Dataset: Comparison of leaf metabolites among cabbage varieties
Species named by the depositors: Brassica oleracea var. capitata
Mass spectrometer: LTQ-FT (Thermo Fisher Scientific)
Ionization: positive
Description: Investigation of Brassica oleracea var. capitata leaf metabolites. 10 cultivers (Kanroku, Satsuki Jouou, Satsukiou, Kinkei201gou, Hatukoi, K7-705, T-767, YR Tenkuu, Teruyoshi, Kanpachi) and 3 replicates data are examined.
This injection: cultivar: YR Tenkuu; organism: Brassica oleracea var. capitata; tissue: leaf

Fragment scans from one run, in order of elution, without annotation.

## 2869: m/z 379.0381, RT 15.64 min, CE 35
strong (>30%): 310.973 309.954

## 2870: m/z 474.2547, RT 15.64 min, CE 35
strong (>30%): 327.063
medium (5-30%): 299.138 228.166 195.041 456.268 247.185 281.990 318.218

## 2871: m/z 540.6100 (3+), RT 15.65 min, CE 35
strong (>30%): 379.258
medium (5-30%): 736.493 529.634 523.088 491.500 498.953 481.334 582.954 310.102 451.276 522.178 292.096 528.734 498.015

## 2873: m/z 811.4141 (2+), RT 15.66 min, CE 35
strong (>30%): 736.754 680.191
medium (5-30%): 737.509 788.271 1165.620 1164.608 722.809 680.920 666.564 1066.458 793.380 789.165 794.133 1222.550

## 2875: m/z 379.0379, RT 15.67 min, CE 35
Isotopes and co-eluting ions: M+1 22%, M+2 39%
strong (>30%): 310.972 309.996

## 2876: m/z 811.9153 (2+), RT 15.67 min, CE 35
strong (>30%): 736.792 737.526 680.258
medium (5-30%): 788.622 681.026 723.063 1165.558 666.622 794.054 1166.580 1222.640 1164.526 1066.561 802.250

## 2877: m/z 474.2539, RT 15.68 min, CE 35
strong (>30%): 327.049
medium (5-30%): 299.123 195.097 456.232 228.179 282.102 247.239 318.238

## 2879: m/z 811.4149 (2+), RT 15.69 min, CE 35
strong (>30%): 736.631
medium (5-30%): 680.477 679.835 788.083 737.556 1164.519 666.082 1165.544 722.666 1065.547 793.602 1221.654 801.705
weak (<5%): 994.525

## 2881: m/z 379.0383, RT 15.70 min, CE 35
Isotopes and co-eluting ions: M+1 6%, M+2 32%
strong (>30%): 310.965 309.987

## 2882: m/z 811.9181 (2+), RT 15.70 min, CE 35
strong (>30%): 737.023 680.229
medium (5-30%): 681.033 737.969 1165.576 789.095 666.271 1166.647 793.738 788.360 1222.669 1066.531 666.971 722.770

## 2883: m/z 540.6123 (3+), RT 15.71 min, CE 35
strong (>30%): 379.063
medium (5-30%): 736.488 634.771 523.154 419.999 783.876 253.233 441.224 522.064
weak (<5%): 489.321 497.513 235.452 496.900

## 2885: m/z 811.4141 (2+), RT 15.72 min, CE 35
strong (>30%): 737.066 680.164 736.378
medium (5-30%): 788.208 722.776 1165.564 666.187 680.979 1164.528 1222.590 793.344 1065.525 1066.498
weak (<5%): 1221.569
